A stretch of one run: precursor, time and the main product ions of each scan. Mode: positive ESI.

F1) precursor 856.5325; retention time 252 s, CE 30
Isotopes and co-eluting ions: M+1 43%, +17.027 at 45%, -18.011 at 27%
[184.0731,100]
[185.0770,3]

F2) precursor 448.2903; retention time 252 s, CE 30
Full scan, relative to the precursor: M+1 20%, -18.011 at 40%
[88.1119,100]
[298.1836,20]
[178.8646,19]
[208.9755,18]
[184.0906,17]
[320.9806,17]

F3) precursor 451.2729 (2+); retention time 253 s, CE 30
[120.0569,100]
[123.1173,47]
[699.4088,34]
[216.1234,30]
[451.2764,30]
[284.1848,26]
[122.0546,22]
[700.4147,21]
[485.2907,21]
[121.3576,18]
[137.8930,16]
[384.6379,15]
[164.0568,15]
[137.9060,15]
[98.3167,14]
[394.1844,14]

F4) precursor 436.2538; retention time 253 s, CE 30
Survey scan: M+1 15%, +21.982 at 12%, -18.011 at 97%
[99.0444,100]
[88.1112,63]
[95.0857,60]
[303.9179,52]

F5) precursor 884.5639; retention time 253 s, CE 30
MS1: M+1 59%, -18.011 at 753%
[184.0731,100]
[701.4673,5]
[884.5610,5]

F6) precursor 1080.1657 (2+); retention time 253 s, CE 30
[1080.1748,100]
[216.1230,36]
[184.1700,19]
[202.1077,17]
[285.1821,16]
[166.1591,14]
[973.6025,12]
[367.2605,10]
[1862.1611,10]
[298.2007,9]
[499.2974,9]
[385.2720,8]
[1579.9656,7]
[930.0835,6]
[2094.7522,6]
[1651.3296,6]
[453.0554,6]
[831.5153,6]

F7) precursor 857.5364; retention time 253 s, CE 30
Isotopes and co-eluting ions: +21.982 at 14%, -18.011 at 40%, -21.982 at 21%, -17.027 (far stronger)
[184.0731,100]
[185.0764,3]

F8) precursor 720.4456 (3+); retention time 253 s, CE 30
[720.4451,100]
[184.0734,89]
[216.1236,44]
[202.1076,29]
[485.2842,19]
[285.1823,17]
[346.1495,16]
[184.1698,16]
[284.1858,15]
[649.0689,13]
[1658.8729,11]
[1718.8070,11]
[325.2082,10]
[784.4019,10]
[166.1591,10]
[555.0287,9]
[184.9843,9]

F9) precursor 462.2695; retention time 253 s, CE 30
[88.1119,100]
[102.1278,83]
[59.0602,62]
[169.0857,59]
[412.1987,53]
[299.7999,53]

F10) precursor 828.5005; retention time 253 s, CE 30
[184.0731,100]
[645.4445,3]
[185.0765,3]

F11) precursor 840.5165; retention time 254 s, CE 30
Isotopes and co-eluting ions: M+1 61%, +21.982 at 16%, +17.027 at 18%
[184.0733,100]

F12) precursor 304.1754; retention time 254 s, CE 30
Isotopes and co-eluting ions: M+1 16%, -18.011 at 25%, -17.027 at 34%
[108.5446,100]
[136.8055,87]
[54.2844,87]
[136.1711,86]
[50.1840,85]
[68.6569,82]
[50.3921,77]
[59.8308,76]
[281.9979,76]
[79.6313,74]

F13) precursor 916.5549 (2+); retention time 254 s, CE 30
[184.0732,100]
[916.5510,12]

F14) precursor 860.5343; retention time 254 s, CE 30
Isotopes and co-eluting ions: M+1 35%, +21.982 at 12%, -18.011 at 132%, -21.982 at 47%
[184.0732,100]
[185.0769,13]
[679.4376,7]
[186.0789,4]

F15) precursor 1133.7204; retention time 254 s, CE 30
[1133.7239,100]
[371.1128,42]
[178.6212,38]

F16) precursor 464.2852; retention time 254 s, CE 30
[88.1119,100]
[99.0143,67]
[240.9362,56]
[245.8159,56]
[382.1233,56]

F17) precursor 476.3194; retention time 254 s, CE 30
[202.1077,100]
[123.1169,87]
[88.1117,73]
[59.0603,70]
[184.1333,48]
[334.7301,43]
[97.0650,42]
[469.9879,42]
[53.0616,42]
[74.0963,38]
[341.9024,38]

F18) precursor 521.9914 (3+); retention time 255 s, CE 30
[216.1230,100]
[202.1071,36]
[391.7435,33]
[521.9911,32]
[450.2850,30]
[284.6834,27]
[699.4089,26]
[485.2871,23]
[633.3838,18]
[450.6195,18]
[392.2478,18]
[285.1845,17]
[284.1863,14]
[450.9546,12]
[633.8883,11]
[184.1345,11]
[291.1938,11]
[159.0655,9]

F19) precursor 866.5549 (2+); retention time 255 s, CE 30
[866.5559,100]
[216.1227,55]
[184.1694,46]
[184.0731,29]
[202.1071,22]
[285.1810,21]
[298.2011,19]
[166.1588,17]
[759.9955,14]
[759.4943,14]
[617.9051,12]
[716.4623,12]
[658.9442,12]
[385.2692,11]
[1434.9122,11]
[715.9605,11]
[499.3006,11]
[659.4464,11]

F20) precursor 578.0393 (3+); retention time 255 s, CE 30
[578.0392,100]
[216.1229,46]
[202.1070,35]
[334.7275,35]
[284.6831,29]
[506.6656,28]
[391.7435,27]
[485.2862,25]
[285.1832,22]
[507.0006,21]
[284.1862,19]
[476.3180,18]
[585.3773,18]
[507.3344,16]
[699.4066,16]
[184.1690,15]
[868.5477,14]
[325.7234,14]

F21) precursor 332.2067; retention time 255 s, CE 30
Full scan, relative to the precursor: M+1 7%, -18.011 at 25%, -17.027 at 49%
[332.2112,100]
[88.1119,92]
[164.0748,68]
[151.1718,65]
[151.1538,53]

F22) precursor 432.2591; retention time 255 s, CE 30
[88.1121,100]
[119.0853,38]
[123.1171,37]
[245.0595,28]
[140.8405,26]

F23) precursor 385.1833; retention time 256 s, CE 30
[97.0644,100]
[109.0645,68]
[123.0411,65]
[59.0603,59]
[72.0699,49]
[72.0810,48]

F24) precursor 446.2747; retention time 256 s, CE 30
[88.1121,100]
[102.1281,44]
[59.0604,42]
[442.9765,34]

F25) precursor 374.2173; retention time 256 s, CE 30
[88.1120,100]
[61.7746,53]
[130.6292,53]
[53.7388,52]
[54.7673,51]
[94.6199,49]
[54.7368,49]

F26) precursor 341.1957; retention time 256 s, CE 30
[209.0786,100]
[156.1811,77]
[99.9407,71]
[137.0971,68]

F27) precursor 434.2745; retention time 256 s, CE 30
[123.1169,100]
[202.1077,94]
[88.1119,62]
[59.0604,53]
[184.1336,52]
[284.6848,43]

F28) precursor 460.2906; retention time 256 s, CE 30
[88.1120,100]
[119.0851,94]
[397.3095,63]
[102.1276,45]
[99.0436,43]
[275.0616,41]
[414.5032,39]
[184.0726,37]
[111.0802,36]

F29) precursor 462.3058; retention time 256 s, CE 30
[88.1121,100]
[97.0652,47]
[113.8737,40]
[208.4943,39]
[59.5811,36]
[125.2305,35]

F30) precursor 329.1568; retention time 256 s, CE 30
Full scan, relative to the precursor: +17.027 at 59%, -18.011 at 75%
[181.0844,100]
[89.3612,100]
[59.0602,89]
[117.5987,85]
[101.7496,82]
[288.5507,81]
[120.6752,79]
[115.2036,78]

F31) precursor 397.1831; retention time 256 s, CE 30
[209.0794,100]
[137.1331,89]
[189.0888,88]
[256.9803,87]
[348.6862,85]
[83.0962,80]
[204.1930,72]

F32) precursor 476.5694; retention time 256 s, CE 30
[88.1120,100]
[59.0602,74]
[97.0645,51]
[123.1167,50]
[202.1062,49]
[166.8616,45]
[209.2506,44]
[304.9901,43]
[279.2593,42]
[177.2198,38]

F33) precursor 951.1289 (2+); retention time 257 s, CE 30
[951.1288,100]
[184.1693,77]
[801.0396,22]
[759.9957,19]
[800.5334,18]
[385.2686,18]
[285.1803,17]
[202.1077,17]
[901.5870,16]
[1435.9178,16]
[659.4470,16]
[166.1591,15]
[1434.9071,15]
[759.4931,14]
[1718.0842,14]
[302.1947,13]
[467.3485,12]
[1719.0814,11]

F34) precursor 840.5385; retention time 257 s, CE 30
[184.0732,100]

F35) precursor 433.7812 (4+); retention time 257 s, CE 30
[248.6538,100]
[679.6355,97]
[474.1671,95]

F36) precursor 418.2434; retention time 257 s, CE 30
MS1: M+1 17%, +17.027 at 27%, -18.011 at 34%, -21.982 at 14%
[88.1119,100]
[55.9808,45]
[238.9233,44]
[251.0427,43]
[81.0700,43]
[97.0648,42]
[228.2891,41]
[89.1118,40]
[416.1534,40]

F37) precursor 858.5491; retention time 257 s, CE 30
[184.0732,100]

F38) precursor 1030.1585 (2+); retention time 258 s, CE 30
[1030.1593,100]
[216.1219,23]
[184.1691,15]
[298.2003,9]
[166.1590,8]
[202.1079,8]
[385.2711,7]
[285.1816,7]
[1876.1130,7]
[1593.9479,7]
[1064.3892,6]
[1530.1910,6]
[731.4696,6]
[499.3074,5]
[529.3139,5]
[411.2875,5]
[284.1902,5]
[569.0742,5]

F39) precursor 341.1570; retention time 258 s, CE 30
[341.1576,100]
[111.3619,86]
[91.6245,75]
[72.2576,68]
[196.9320,64]

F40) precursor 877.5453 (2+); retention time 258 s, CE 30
[184.0731,100]
[877.5495,8]
[818.4708,7]
[185.0766,6]
[694.4751,6]

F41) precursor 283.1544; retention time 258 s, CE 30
[209.0785,100]
[98.1244,91]
[249.9860,81]
[130.1484,81]

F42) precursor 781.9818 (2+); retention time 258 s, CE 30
[781.9818,100]
[216.1228,100]
[298.2011,46]
[184.0731,37]
[674.9218,35]
[202.1071,33]
[533.3324,29]
[391.7433,27]
[285.1812,27]
[1265.7601,25]
[574.3715,24]
[982.5831,22]
[675.4225,22]
[166.1588,22]
[499.3013,20]
[485.2858,19]
[284.6830,18]
[1266.7638,15]

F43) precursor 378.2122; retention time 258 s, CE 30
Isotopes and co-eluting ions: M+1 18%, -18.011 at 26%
[184.0736,100]
[97.0644,61]
[99.0441,59]
[101.0601,44]
[55.0541,35]
[204.7748,28]

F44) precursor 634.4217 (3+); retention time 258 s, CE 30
[634.4192,100]
[184.0730,85]
[476.3174,36]
[868.5499,27]
[601.0604,24]
[493.3893,24]
[202.1082,24]
[476.8210,22]
[534.0255,21]
[534.3580,20]
[601.3995,17]
[814.8931,16]
[325.7237,16]
[672.7466,15]
[176.9565,15]
[160.3715,15]
[426.2730,14]
[165.2283,13]

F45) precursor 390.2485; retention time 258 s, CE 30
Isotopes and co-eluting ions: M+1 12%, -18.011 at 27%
[149.0234,100]
[184.0722,82]
[88.1117,58]
[292.9222,54]
[209.7833,48]

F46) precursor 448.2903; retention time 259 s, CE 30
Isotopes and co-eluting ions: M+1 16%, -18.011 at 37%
[88.1119,100]
[59.0602,26]
[205.1302,23]
[99.0438,20]

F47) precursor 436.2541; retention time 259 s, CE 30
[149.0234,100]
[89.0598,83]
[271.7300,82]
[99.0434,82]
[229.0867,65]
[349.0566,64]

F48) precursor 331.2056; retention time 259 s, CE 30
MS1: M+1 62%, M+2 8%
[331.2052,100]
[119.0854,13]
[169.0861,10]
[313.1946,9]
[197.1319,9]
[145.1002,9]
[298.1753,9]
[59.0605,8]
[125.1566,6]
[319.2701,6]
[63.9000,6]
[82.0906,6]

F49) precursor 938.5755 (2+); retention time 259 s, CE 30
[938.5754,100]
[216.1234,51]
[246.1339,44]
[298.2018,38]
[184.0737,35]
[166.1594,35]
[202.1075,34]
[285.1817,32]
[328.2122,28]
[690.4315,24]
[832.0295,19]
[467.3144,18]
[768.4560,18]
[782.4918,17]
[406.7456,14]
[485.2910,14]
[574.3742,13]
[177.1370,13]

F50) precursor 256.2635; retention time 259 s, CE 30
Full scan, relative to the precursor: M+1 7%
[256.2631,100]
[111.0801,10]
[111.0435,10]
[147.1875,9]
[154.0923,8]

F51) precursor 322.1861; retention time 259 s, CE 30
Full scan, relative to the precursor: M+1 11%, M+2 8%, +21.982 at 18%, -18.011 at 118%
[58.5320,100]
[68.9432,86]
[60.2873,83]

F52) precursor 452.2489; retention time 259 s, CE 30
[239.1492,100]
[89.0596,89]
[133.0858,69]
[202.1079,53]
[123.1159,46]
[99.0440,40]
[301.1125,37]
[62.9188,32]

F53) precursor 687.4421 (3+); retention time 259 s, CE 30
[687.4358,100]
[184.0727,80]
[216.1232,34]
[202.1084,29]
[285.1837,18]
[616.0669,18]
[615.7282,16]
[939.5696,16]
[375.7680,13]
[881.5626,12]
[165.2719,11]
[489.8121,10]
[189.8316,10]

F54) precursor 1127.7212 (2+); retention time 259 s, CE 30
[1127.7264,100]
[216.1228,43]
[166.1592,43]
[298.2012,28]
[202.1070,27]
[423.3214,24]
[341.2433,22]
[285.1818,19]
[581.3758,17]
[706.5001,16]
[284.1855,15]
[485.2855,14]
[1390.8654,14]
[1957.2471,13]
[454.2996,13]
[1129.2255,13]
[920.6116,12]
[999.6414,12]

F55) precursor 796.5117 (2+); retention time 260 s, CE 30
[184.0731,100]
[778.5184,12]
[779.0197,9]
[796.5106,6]
[166.1594,3]

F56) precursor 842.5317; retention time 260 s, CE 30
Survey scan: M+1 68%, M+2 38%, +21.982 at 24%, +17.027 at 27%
[184.0732,100]
[185.0765,3]

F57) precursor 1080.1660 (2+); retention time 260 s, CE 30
[1080.1782,100]
[216.1231,54]
[184.1695,44]
[285.1827,32]
[166.1592,28]
[202.1082,26]
[298.2004,25]
[1081.6780,20]
[1863.1080,19]
[385.2691,18]
[429.2267,13]
[768.4686,13]
[668.4471,13]
[485.2892,12]
[367.2618,11]
[499.2971,11]
[973.6120,11]
[284.1871,10]

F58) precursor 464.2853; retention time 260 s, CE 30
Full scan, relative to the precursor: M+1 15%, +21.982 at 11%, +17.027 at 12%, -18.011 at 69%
[87.4089,100]
[50.5923,98]

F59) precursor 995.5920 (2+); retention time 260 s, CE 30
[216.1226,100]
[995.5876,77]
[298.2018,37]
[285.1804,34]
[202.1076,22]
[1694.0078,22]
[166.1597,19]
[499.3039,18]
[888.5418,16]
[605.3570,14]
[367.2575,13]
[284.1867,12]
[581.3856,12]
[747.4427,12]
[1692.9889,12]
[1409.8322,11]
[746.9408,11]
[485.2835,11]

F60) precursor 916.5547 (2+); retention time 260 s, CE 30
[184.0731,100]
[634.4129,5]
[887.4108,4]
[467.3123,4]
[217.7234,3]
[361.7047,3]
[162.2779,3]
[431.5154,3]

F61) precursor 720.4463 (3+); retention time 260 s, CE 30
[184.0735,100]
[720.4442,99]
[216.1229,33]
[202.1079,31]
[476.3163,24]
[561.4576,21]
[649.4087,19]
[485.2912,18]
[406.7492,17]
[184.1700,17]
[2152.4050,15]
[834.4969,14]
[183.1590,13]

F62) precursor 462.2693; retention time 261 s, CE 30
[88.1120,100]
[102.1275,63]
[97.0647,41]
[137.0580,38]
[199.0895,37]
[67.0527,36]
[150.8600,36]
[291.8145,35]

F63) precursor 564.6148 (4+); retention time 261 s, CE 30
[564.6113,100]
[202.1074,66]
[216.1237,60]
[485.2833,47]
[284.6859,45]
[312.7128,40]
[325.7222,35]
[554.3570,35]
[313.2169,32]
[545.0135,32]
[391.7426,31]
[541.3490,29]
[173.0801,29]
[2024.0087,27]
[1098.1423,27]
[567.3661,26]
[526.8328,24]
[535.0857,24]

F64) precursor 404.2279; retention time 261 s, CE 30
[88.1120,100]
[97.0647,54]
[214.9753,38]
[115.0744,35]
[157.0871,33]
[66.9375,32]
[289.8205,31]

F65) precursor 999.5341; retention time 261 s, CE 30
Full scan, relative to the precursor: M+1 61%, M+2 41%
[123.1172,100]
[166.1593,62]
[570.4269,60]
[401.4417,55]

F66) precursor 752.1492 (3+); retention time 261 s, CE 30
[184.0731,100]
[752.1459,32]
[216.1225,16]
[312.7144,15]
[202.1074,12]
[681.1168,11]
[485.2869,9]
[285.1833,8]
[284.1852,7]
[681.7796,6]
[341.2444,5]
[613.7450,5]
[166.1591,5]
[680.7732,5]
[982.5833,5]
[433.2852,4]
[768.4738,4]
[980.1240,4]

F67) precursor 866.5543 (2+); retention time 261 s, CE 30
[184.0732,100]
[866.5529,16]
[683.4672,14]
[807.4683,4]

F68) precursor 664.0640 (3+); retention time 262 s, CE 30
[184.0730,100]
[551.3295,28]
[216.1231,24]
[495.2697,22]
[664.0668,21]
[202.1069,19]
[523.4023,13]
[285.1870,10]
[607.3944,9]
[1126.6154,9]
[1224.0809,8]
[1460.9471,8]
[333.9402,8]
[517.6064,7]
[647.5095,7]
[279.7773,7]
[165.7520,7]

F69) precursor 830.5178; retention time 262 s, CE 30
[184.0731,100]
[102.0914,4]
[185.0769,4]
[123.1168,3]

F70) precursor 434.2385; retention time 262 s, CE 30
[88.1120,100]
[398.3436,49]
[357.2367,42]
[68.0046,35]

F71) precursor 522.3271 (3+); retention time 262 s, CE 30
[420.7537,100]
[501.4026,93]
[1566.9803,93]
[650.0283,92]
[257.2498,89]
[586.3018,86]

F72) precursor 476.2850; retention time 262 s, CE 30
[263.2239,100]
[419.6214,99]
[59.1846,94]
[59.3909,93]
[59.0601,92]
[366.1960,90]
[69.8741,86]
[94.7015,85]
[76.5384,79]

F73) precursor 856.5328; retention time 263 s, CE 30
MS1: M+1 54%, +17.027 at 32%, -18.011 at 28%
[184.0732,100]

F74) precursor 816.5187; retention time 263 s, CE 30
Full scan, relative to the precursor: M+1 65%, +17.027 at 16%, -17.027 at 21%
[184.0731,100]
[86.0962,4]
[185.0762,3]

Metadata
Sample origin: Caenorhabditis elegans
Acquired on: Thermo Orbitrap ID-X Tribrid
Time: day 1 adult
Method: positive mode lipidomics, C18
Material: whole worms (day 1 adults)
Medium: NGM plates with OP50, 51 mM NaCl
Genotype: wild type
Sample: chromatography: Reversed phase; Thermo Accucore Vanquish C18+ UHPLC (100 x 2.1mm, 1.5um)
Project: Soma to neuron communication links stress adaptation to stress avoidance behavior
